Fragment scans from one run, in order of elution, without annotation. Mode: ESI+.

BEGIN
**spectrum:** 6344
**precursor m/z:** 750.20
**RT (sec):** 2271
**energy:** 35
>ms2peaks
(539.60,62)
(638.33,85)
(674.63,33)
(709.01,91)
(723.00,100)
END

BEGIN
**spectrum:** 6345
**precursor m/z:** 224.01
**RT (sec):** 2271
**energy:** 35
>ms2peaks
(177.97,7)
(181.85,3)
(182.96,100)
(200.81,10)
(206.30,5)
(207.18,43)
END

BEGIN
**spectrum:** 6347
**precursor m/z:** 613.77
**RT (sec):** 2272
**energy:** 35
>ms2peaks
(265.12,19)
(444.53,41)
(455.35,22)
(550.70,33)
(570.74,13)
(577.23,24)
(588.98,100)
(595.82,77)
(597.04,52)
END

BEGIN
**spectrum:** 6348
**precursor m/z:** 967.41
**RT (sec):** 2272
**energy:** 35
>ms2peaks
(708.26,100)
(873.51,56)
(912.64,30)
(967.39,15)
END

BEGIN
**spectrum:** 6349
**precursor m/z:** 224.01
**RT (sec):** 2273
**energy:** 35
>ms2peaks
(142.00,9)
(174.94,5)
(180.01,5)
(182.92,100)
(193.02,8)
(207.15,73)
(208.04,5)
END

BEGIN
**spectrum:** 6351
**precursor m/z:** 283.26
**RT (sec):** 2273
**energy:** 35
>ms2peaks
(96.99,6)
(123.04,5)
(132.94,13)
(135.07,10)
(165.25,17)
(166.98,6)
(177.18,12)
(184.99,5)
(190.95,7)
(199.21,7)
(205.07,3)
(225.07,3)
(237.43,4)
(241.13,4)
(247.25,41)
(265.22,100)
(266.02,6)
END

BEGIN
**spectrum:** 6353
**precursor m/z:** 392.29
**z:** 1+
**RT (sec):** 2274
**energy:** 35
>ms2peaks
(148.99,100)
(149.85,32)
(167.00,58)
(168.07,12)
(200.18,15)
(261.70,52)
(267.14,10)
(279.37,83)
(280.16,23)
(303.10,7)
(316.57,9)
(320.32,19)
(324.97,5)
(343.01,7)
(347.35,7)
(351.01,5)
(374.53,8)
(375.22,6)
END

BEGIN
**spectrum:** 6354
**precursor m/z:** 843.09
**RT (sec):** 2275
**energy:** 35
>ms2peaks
(240.85,100)
(823.71,62)
(824.80,56)
END

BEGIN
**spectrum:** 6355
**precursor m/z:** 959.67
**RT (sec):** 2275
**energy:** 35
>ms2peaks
(644.41,69)
(884.82,45)
(916.25,24)
(924.21,48)
(929.29,53)
(939.74,100)
(942.02,40)
(946.03,97)
END

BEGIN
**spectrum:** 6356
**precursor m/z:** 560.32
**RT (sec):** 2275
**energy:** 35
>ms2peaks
(516.68,100)
END

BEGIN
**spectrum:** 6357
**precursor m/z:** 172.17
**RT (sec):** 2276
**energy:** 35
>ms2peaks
(97.95,4)
(112.78,4)
(127.12,4)
(127.96,4)
(130.83,100)
(142.13,7)
(154.05,10)
(163.12,20)
END

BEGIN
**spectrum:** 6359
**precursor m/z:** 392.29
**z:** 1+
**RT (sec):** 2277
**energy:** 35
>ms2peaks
(147.08,8)
(149.02,100)
(150.00,19)
(150.82,8)
(165.06,5)
(166.98,79)
(167.88,4)
(225.20,4)
(260.57,31)
(261.57,16)
(279.21,40)
(280.07,52)
(329.05,13)
(330.25,5)
(348.63,4)
(355.63,4)
(372.93,7)
(375.13,5)
END

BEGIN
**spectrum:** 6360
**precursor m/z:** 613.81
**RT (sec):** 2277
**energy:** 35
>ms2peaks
(221.00,100)
(369.07,39)
(398.76,20)
(455.28,32)
(483.46,64)
(486.23,22)
(524.04,77)
(586.43,53)
(595.90,76)
(597.96,26)
(600.27,83)
END

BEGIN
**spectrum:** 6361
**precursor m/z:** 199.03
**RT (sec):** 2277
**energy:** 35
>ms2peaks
(68.83,24)
(82.33,14)
(83.00,16)
(83.82,13)
(92.79,20)
(96.09,14)
(97.06,42)
(98.90,13)
(106.90,12)
(107.98,20)
(111.09,40)
(114.11,12)
(121.09,29)
(128.01,15)
(139.08,27)
(157.96,100)
(180.11,32)
(180.96,80)
END

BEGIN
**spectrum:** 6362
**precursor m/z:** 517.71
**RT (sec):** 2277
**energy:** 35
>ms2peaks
(453.07,26)
(471.67,19)
(472.97,22)
(473.87,38)
(479.02,49)
(480.80,83)
(481.96,82)
(498.53,64)
(500.00,100)
(501.23,98)
END

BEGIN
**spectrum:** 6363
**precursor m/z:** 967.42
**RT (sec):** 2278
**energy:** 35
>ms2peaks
(378.98,26)
(819.19,60)
(921.23,100)
END

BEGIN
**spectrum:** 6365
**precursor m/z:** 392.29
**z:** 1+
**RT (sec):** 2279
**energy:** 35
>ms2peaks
(149.11,48)
(149.93,100)
(166.94,20)
(168.05,5)
(225.85,17)
(260.93,34)
(261.76,12)
(271.47,7)
(279.08,8)
(280.07,69)
(316.14,8)
(347.32,4)
(356.05,4)
(368.88,28)
(375.22,38)
END

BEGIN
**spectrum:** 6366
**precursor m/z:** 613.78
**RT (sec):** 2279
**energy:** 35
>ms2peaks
(335.28,17)
(353.48,72)
(383.44,20)
(455.25,64)
(508.30,50)
(516.77,40)
(567.20,100)
(571.82,55)
(573.22,10)
(574.63,60)
(575.50,15)
(577.16,17)
(584.50,48)
(595.89,100)
END

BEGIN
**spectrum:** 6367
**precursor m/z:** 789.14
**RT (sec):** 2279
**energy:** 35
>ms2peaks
(523.64,58)
(624.71,40)
(658.74,30)
(742.77,100)
(744.56,95)
(752.56,65)
END

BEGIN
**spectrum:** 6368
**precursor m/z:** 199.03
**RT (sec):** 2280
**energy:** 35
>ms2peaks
(79.05,18)
(82.90,20)
(83.87,15)
(93.92,16)
(94.90,19)
(96.88,64)
(99.92,24)
(107.17,13)
(108.03,13)
(109.19,15)
(110.85,26)
(120.87,23)
(122.06,17)
(128.04,37)
(139.20,24)
(158.02,100)
(163.01,21)
(181.09,77)
END

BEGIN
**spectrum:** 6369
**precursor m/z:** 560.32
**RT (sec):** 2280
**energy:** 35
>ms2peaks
(394.01,28)
(458.93,28)
(500.56,50)
(519.02,100)
END

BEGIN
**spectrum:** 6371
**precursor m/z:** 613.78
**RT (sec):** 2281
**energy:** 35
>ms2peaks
(220.96,9)
(368.24,14)
(379.05,13)
(508.10,19)
(567.99,100)
(581.29,19)
(594.58,24)
END

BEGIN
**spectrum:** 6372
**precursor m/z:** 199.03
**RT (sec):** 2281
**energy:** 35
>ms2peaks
(68.92,10)
(71.06,11)
(80.89,12)
(83.02,59)
(93.06,17)
(94.97,15)
(96.97,54)
(99.96,15)
(106.96,22)
(108.11,13)
(110.92,29)
(111.86,10)
(125.13,10)
(128.05,22)
(139.12,13)
(157.85,100)
(171.12,12)
(181.16,84)
END

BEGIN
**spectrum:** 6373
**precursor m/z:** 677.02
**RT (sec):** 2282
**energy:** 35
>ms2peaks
(545.24,100)
(586.89,32)
(659.35,41)
END

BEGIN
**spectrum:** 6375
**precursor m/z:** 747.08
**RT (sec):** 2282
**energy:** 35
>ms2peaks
(556.21,48)
(562.97,50)
(707.84,100)
(711.08,25)
(712.67,19)
(744.04,35)
(747.36,26)
END

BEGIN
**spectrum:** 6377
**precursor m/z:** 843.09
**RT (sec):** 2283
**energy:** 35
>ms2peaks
(364.17,28)
(758.25,37)
(774.12,37)
(784.41,50)
(800.20,11)
(819.46,16)
(820.32,100)
(825.18,26)
(834.53,70)
END

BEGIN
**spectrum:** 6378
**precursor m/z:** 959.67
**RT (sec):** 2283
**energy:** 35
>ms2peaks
(832.32,92)
(908.47,100)
END

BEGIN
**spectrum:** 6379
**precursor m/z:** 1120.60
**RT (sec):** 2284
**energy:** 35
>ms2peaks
(459.48,41)
(778.10,45)
(889.75,100)
END

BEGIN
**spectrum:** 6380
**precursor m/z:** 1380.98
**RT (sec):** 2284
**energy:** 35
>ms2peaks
(965.14,100)
END

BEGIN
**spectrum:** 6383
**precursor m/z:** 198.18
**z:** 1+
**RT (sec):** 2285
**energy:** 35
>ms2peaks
(66.93,25)
(68.95,52)
(78.87,39)
(82.85,51)
(85.95,27)
(92.93,32)
(95.03,29)
(96.90,100)
(99.99,37)
(107.00,22)
(111.00,49)
(114.21,27)
(120.98,45)
(125.11,27)
(134.95,24)
(141.91,29)
(156.96,62)
(180.06,36)
END

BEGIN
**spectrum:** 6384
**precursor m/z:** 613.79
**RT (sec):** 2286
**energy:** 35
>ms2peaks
(188.83,11)
(330.97,21)
(355.50,13)
(455.63,13)
(479.23,32)
(505.99,10)
(509.38,29)
(515.34,19)
(567.40,11)
(569.36,42)
(571.15,13)
(595.02,10)
(596.31,65)
(597.64,16)
(605.65,100)
END

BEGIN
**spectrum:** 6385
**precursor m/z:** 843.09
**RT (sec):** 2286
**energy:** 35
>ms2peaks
(225.51,41)
(718.69,22)
(778.45,24)
(824.88,46)
(829.57,100)
(830.30,48)
(843.04,22)
END

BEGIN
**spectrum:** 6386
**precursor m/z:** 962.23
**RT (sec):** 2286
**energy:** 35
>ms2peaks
(578.17,82)
(936.81,100)
END

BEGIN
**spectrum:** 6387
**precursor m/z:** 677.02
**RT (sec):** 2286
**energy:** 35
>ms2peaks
(211.24,63)
(241.79,100)
(584.31,71)
END

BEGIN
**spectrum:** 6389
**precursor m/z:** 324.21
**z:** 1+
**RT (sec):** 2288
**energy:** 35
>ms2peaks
(212.16,3)
(268.13,100)
END

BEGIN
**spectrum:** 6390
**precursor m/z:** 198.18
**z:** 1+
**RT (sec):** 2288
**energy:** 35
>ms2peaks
(68.94,21)
(71.78,33)
(79.06,35)
(82.93,100)
(93.04,22)
(95.21,12)
(96.94,44)
(100.03,9)
(106.82,34)
(110.10,12)
(110.90,53)
(121.12,60)
(127.96,15)
(138.21,25)
(156.15,60)
(156.89,20)
(162.96,18)
(180.29,52)
END

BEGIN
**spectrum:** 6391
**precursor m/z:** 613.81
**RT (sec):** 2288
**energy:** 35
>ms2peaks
(316.04,23)
(415.22,19)
(439.20,12)
(576.71,41)
(578.55,55)
(581.32,100)
(595.82,55)
(596.45,19)
END

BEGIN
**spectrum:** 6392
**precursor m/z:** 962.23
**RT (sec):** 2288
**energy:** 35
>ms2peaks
(535.90,22)
(762.01,12)
(836.53,100)
(887.79,13)
(917.61,14)
(943.61,40)
END

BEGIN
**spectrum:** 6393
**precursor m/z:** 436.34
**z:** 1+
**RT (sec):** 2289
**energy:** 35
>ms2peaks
(260.54,15)
(323.20,15)
(390.49,19)
(391.22,100)
END

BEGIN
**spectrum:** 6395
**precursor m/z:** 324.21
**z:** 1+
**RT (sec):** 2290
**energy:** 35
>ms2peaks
(268.22,100)
END

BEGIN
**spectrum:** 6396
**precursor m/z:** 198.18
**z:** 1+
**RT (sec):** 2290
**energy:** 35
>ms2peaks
(66.98,28)
(68.93,71)
(82.94,63)
(97.08,48)
(104.90,20)
(107.05,45)
(111.08,80)
(114.08,38)
(121.07,26)
(126.82,47)
(128.20,23)
(134.11,20)
(135.23,26)
(141.49,52)
(157.09,52)
(162.99,65)
(180.27,100)
(181.25,21)
END

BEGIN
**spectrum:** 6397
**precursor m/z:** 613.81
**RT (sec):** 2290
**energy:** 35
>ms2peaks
(236.89,33)
(396.05,19)
(455.05,20)
(521.48,47)
(524.44,32)
(560.10,12)
(571.97,57)
(577.95,30)
(581.35,100)
(595.12,13)
(596.36,65)
END

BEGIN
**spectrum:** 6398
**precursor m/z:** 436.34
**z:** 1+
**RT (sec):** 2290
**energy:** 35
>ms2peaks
(260.00,4)
(307.09,3)
(382.89,3)
(391.00,100)
(417.50,4)
(419.31,6)
END

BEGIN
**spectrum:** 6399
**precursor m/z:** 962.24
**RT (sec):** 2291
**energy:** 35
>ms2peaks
(962.00,100)
END

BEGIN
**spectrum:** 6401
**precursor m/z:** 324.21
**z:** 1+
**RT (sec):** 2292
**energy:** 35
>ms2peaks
(212.10,3)
(268.13,100)
END

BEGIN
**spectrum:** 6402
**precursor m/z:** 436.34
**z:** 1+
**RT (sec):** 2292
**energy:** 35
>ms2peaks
(256.76,4)
(259.34,6)
(260.42,5)
(354.26,4)
(391.08,100)
(394.74,9)
(398.21,3)
(418.00,10)
(419.21,14)
END

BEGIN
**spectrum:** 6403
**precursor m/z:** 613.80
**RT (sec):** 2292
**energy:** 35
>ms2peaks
(235.78,30)
(269.09,44)
(330.15,100)
(415.02,32)
(431.53,22)
(432.92,76)
(457.33,42)
(528.08,95)
(540.37,60)
(545.00,32)
(571.79,36)
END

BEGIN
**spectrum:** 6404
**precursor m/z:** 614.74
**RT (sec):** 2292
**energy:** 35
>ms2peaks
(256.66,59)
(283.17,77)
(381.19,54)
(398.18,56)
(437.99,21)
(457.46,12)
(499.50,20)
(571.36,13)
(578.36,100)
(579.38,19)
(589.15,52)
(596.04,92)
(597.10,72)
(597.73,95)
END

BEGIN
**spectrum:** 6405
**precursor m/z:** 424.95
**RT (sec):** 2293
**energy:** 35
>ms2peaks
(161.02,55)
(252.33,27)
(259.03,32)
(271.18,44)
(312.99,20)
(325.26,19)
(338.46,15)
(353.26,31)
(365.23,10)
(370.10,29)
(377.37,65)
(384.17,55)
(389.20,49)
(407.13,100)
END

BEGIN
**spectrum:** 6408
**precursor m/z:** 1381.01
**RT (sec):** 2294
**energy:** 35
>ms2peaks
(612.52,80)
(1003.62,72)
(1301.64,100)
END

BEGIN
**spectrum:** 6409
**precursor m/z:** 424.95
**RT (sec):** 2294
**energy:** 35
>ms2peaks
(161.14,20)
(177.24,10)
(185.22,21)
(239.90,21)
(276.84,38)
(313.66,10)
(360.80,34)
(361.56,11)
(367.30,23)
(380.76,14)
(388.50,15)
(397.09,71)
(402.91,24)
(406.43,53)
(407.36,100)
(409.17,34)
(415.89,33)
(424.96,86)
END

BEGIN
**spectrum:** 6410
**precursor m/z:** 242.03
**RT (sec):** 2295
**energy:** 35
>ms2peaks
(148.00,4)
(150.04,6)
(165.16,6)
(178.62,11)
(196.30,20)
(200.91,100)
(224.27,30)
END

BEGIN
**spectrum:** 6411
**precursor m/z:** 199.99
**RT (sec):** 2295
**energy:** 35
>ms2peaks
(92.97,4)
(97.97,5)
(124.21,3)
(129.00,3)
(158.98,100)
(176.68,12)
END

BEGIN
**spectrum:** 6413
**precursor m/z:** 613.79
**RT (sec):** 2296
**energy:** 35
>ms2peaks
(283.38,17)
(309.18,31)
(455.44,32)
(511.07,17)
(541.05,100)
(567.36,29)
(568.07,21)
(596.59,25)
(613.74,28)
END

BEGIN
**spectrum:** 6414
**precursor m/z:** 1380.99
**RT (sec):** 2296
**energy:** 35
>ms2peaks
(1194.18,100)
END

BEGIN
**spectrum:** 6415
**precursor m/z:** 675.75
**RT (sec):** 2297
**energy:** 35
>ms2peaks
(376.29,26)
(401.59,86)
(572.92,40)
(639.16,60)
(648.02,100)
END

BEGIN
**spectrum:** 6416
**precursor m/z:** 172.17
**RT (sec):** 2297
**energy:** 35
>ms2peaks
(74.03,5)
(79.94,7)
(88.91,6)
(89.97,7)
(126.03,5)
(128.01,5)
(130.16,10)
(130.91,100)
(143.95,7)
(149.31,4)
(151.39,11)
(154.10,50)
(154.86,21)
(162.83,7)
END

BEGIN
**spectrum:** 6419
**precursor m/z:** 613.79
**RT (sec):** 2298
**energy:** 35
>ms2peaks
(309.39,10)
(380.07,12)
(442.23,75)
(455.29,23)
(519.00,17)
(537.18,92)
(571.06,100)
(577.89,27)
(588.52,96)
(594.87,65)
(613.84,8)
END

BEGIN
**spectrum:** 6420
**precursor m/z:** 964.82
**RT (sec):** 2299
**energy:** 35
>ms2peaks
(509.26,48)
(812.40,76)
(929.00,26)
(946.61,100)
END

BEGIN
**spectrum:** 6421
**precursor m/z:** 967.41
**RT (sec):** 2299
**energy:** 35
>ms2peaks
(966.66,100)
END

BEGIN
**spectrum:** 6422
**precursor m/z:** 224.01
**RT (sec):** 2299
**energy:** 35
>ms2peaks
(157.95,4)
(179.63,4)
(181.92,4)
(182.85,100)
(192.85,4)
(200.90,5)
(206.24,7)
(207.14,48)
(207.98,4)
END

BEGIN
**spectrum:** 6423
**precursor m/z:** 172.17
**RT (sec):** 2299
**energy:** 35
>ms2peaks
(125.66,23)
(130.90,100)
(150.97,36)
(154.04,7)
(154.98,21)
END

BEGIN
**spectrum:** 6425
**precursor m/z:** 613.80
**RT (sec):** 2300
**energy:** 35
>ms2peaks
(517.08,20)
(555.51,37)
(563.73,100)
(567.22,40)
(580.96,45)
(595.75,25)
END

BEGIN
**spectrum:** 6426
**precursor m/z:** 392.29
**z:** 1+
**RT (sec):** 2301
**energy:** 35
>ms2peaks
(148.96,81)
(150.01,29)
(166.99,15)
(203.06,66)
(214.09,28)
(279.09,100)
(292.91,22)
(314.35,48)
(358.18,58)
(369.79,22)
(374.99,25)
END

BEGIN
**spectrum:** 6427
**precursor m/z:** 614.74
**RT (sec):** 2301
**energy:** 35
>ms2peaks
(334.31,30)
(365.00,29)
(385.96,25)
(512.60,100)
(520.26,30)
(589.98,22)
(595.89,50)
(597.45,28)
END

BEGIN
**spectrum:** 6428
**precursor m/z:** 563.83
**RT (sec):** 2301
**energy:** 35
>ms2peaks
(196.95,43)
(313.29,100)
(399.94,24)
(433.80,74)
(451.43,45)
(455.35,38)
(470.33,50)
(546.75,76)
END

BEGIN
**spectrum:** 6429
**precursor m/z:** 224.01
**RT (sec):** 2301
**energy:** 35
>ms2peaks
(122.94,6)
(178.97,5)
(181.90,7)
(183.06,100)
(192.98,4)
(200.96,4)
(206.38,13)
(207.22,52)
END

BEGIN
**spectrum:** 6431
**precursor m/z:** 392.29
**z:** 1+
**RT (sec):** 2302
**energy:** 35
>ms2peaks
(149.05,100)
(149.98,53)
(167.03,36)
(167.81,33)
(202.96,13)
(227.15,8)
(239.19,9)
(259.42,8)
(260.32,24)
(261.70,36)
(278.96,43)
(280.00,94)
(295.15,9)
(334.02,7)
(346.16,11)
(351.14,9)
(374.08,16)
(375.08,11)
END

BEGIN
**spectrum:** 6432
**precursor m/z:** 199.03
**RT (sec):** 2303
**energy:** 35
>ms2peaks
(69.06,8)
(81.02,10)
(81.99,8)
(83.14,17)
(95.02,14)
(96.95,30)
(98.05,8)
(99.13,17)
(106.95,9)
(112.27,7)
(114.15,18)
(124.99,42)
(135.13,9)
(139.22,18)
(155.18,16)
(157.88,100)
(170.98,40)
(180.76,29)
END

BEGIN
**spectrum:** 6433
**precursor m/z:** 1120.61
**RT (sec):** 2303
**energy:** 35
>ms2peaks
(732.51,100)
(789.98,13)
(1099.11,11)
END

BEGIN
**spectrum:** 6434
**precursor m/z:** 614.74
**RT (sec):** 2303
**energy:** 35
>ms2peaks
(237.20,64)
(309.45,41)
(321.02,16)
(380.19,84)
(415.42,27)
(439.37,10)
(455.38,31)
(517.27,17)
(531.70,41)
(560.04,30)
(571.16,46)
(571.91,20)
(575.52,100)
(593.38,54)
END

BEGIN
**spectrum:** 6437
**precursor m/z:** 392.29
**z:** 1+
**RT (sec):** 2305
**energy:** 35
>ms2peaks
(149.11,75)
(150.08,68)
(166.83,68)
(167.97,34)
(199.30,8)
(261.32,7)
(279.27,30)
(280.00,100)
(311.22,10)
(325.11,26)
(350.89,17)
(361.12,12)
(377.34,26)
(383.37,50)
END

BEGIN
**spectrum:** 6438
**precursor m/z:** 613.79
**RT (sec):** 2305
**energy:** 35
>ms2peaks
(374.12,10)
(410.15,20)
(438.44,13)
(455.13,19)
(488.70,29)
(489.40,32)
(534.29,18)
(540.39,12)
(576.04,23)
(577.24,100)
(589.44,26)
(592.35,16)
(595.37,9)
(596.44,34)
(600.26,12)
(604.47,8)
END

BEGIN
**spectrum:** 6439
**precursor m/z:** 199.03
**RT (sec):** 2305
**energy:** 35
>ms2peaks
(69.07,12)
(71.89,13)
(80.87,11)
(83.03,20)
(94.90,25)
(96.71,41)
(99.98,22)
(109.96,9)
(114.05,15)
(121.04,14)
(124.96,19)
(138.05,9)
(138.94,12)
(142.53,12)
(157.95,100)
(163.11,13)
(164.16,9)
(181.04,47)
END

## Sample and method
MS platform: LTQ-FT (Thermo Fisher Scientific)
Sample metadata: blank injection
Project: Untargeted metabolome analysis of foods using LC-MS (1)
